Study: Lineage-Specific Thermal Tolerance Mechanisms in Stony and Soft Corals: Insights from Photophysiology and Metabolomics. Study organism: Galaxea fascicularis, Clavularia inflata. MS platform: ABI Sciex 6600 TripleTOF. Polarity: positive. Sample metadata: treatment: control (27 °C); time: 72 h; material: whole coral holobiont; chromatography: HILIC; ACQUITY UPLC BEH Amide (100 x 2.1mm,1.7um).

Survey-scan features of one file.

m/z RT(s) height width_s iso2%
112.062 416 5.4e6 8 -
264.090 416 4.1e6 3 -
128.954 418 1.6e6 53 -
112.062 419 5.5e6 7 -
439.143 422 1.2e7 3 -
126.078 423 9.7e6 6 -
123.067 423 1.5e6 128 -
123.055 425 1.4e6 116 -
182.079 426 6.8e6 13 -
126.078 430 1.1e7 5 -
112.062 430 5.4e6 9 -
126.078 432 9.4e6 6 -
329.007 432 2.0e6 75 -
665.267 433 2.9e6 3 -
118.086 434 6.4e6 17 -
247.004 434 2.5e6 100 -
83.061 434 9.1e6 71 -
414.198 438 2.8e6 5 -
262.982 439 1.8e6 92 -
112.062 442 5.3e6 5 -
344.984 443 1.2e6 73 -
126.078 448 9.3e6 26 -
247.096 453 2.0e6 4 -
112.062 460 4.9e6 3 -
112.062 462 5.3e6 3 -
404.993 464 1.3e6 97 -
83.061 465 8.2e6 86 -
126.078 473 9.1e6 5 -
112.062 476 5.0e6 14 -
146.081 477 1.0e7 21 -
126.078 479 9.0e6 11 -
181.028 483 3.3e6 210 -
146.081 483 1.0e7 7 -
98.975 486 1.9e6 179 -
322.990 487 1.5e6 166 -
146.081 487 1.1e7 56 -
140.002 487 8.1e6 206 -
167.049 487 1.7e6 180 -
165.051 488 1.1e7 208 -
91.050 490 2.0e6 197 -
166.051 491 1.3e6 179 -
112.062 492 4.9e6 3 -
126.078 493 9.0e6 13 -
116.046 495 1.5e6 225 -
112.062 499 4.6e6 4 -
442.747 501 2.0e6 5 -
112.062 502 4.8e6 9 -
170.092 503 2.0e6 157 -
126.078 503 8.7e6 7 -
183.062 505 1.6e6 179 -
160.580 507 1.0e6 6 -
126.078 509 8.7e6 4 -
203.150 515 2.8e6 35 -
371.265 519 2.9e6 6 -
126.078 521 8.6e6 7 -
221.655 521 1.4e6 6 -
126.078 524 8.8e6 3 -
144.033 524 1.1e6 166 -
189.160 525 1.5e7 9 -
158.012 528 1.6e6 179 -
124.024 529 5.3e6 179 -
112.062 531 4.8e6 16 -
126.078 535 9.0e6 11 -
112.062 536 4.5e6 5 -
146.118 539 2.8e6 3 -
176.128 539 1.2e6 7 -
182.078 539 1.0e6 5 -
126.078 545 9.4e6 7 -
112.062 545 4.6e6 9 -
245.113 548 6.3e6 4 -
132.102 548 1.7e6 5 -
126.078 551 8.8e6 9 -
144.982 551 2.0e6 77 -
126.078 560 8.9e6 5 -
171.066 561 2.8e6 10 -
117.055 561 2.4e6 9 -
179.074 561 6.3e6 9 -
99.044 561 4.6e6 9 -
277.110 562 6.9e6 9 4
126.078 565 8.9e6 4 -
112.062 567 4.4e6 7 -
321.913 567 2.5e6 70 -
126.078 568 9.0e6 5 -
142.035 568 6.0e6 179 -
144.102 571 1.8e6 17 -
126.078 572 9.5e6 7 -
202.108 573 2.1e6 17 -
118.086 576 6.6e6 156 -
146.118 576 1.5e6 9 -
112.062 578 4.8e6 9 -
112.062 582 4.8e6 8 -
126.077 586 9.9e6 7 -
122.081 588 1.0e6 178 -
126.078 593 1.0e7 7 -
128.954 595 1.6e6 15 -
112.062 600 5.6e6 14 -
679.282 602 8.2e6 3 -
665.267 602 8.0e6 3 -
562.374 602 4.8e6 3 -
540.219 602 3.6e6 3 -
804.329 602 2.7e6 3 -
415.171 602 2.6e6 3 -
790.314 602 2.6e6 3 -
554.234 602 2.5e6 3 -
429.187 602 1.8e6 3 -
383.145 602 1.7e6 3 -
397.161 602 1.6e6 3 -
297.185 602 1.5e6 4 -
549.219 602 1.4e6 3 -
126.077 606 1.2e7 19 -
112.062 606 6.4e6 14 -
144.102 606 1.4e6 9 -
658.371 607 1.5e6 7 -
581.322 608 1.7e6 8 -
600.365 608 1.5e6 6 -
583.339 608 1.4e6 5 -
412.248 608 1.0e6 7 -
562.374 608 2.4e6 7 -
415.171 608 1.2e6 11 -
804.329 610 1.5e6 8 -
274.274 610 1.5e6 6 -
298.274 611 3.1e6 5 -
280.263 611 1.5e6 5 -
320.256 611 1.5e6 6 -
679.282 612 4.7e6 9 8
665.267 612 4.6e6 9 -
790.314 612 1.7e6 8 -
554.234 612 1.4e6 10 -
151.035 614 2.8e6 10 -
104.107 614 1.1e6 44 -
128.954 617 1.5e6 12 -
112.062 619 5.7e6 34 -
126.077 622 1.5e7 13 -
126.077 629 1.5e7 13 -
165.991 635 1.0e6 34 -
140.986 641 1.4e6 33 -
112.062 672 5.3e6 21 -
96.056 706 1.5e7 115 -
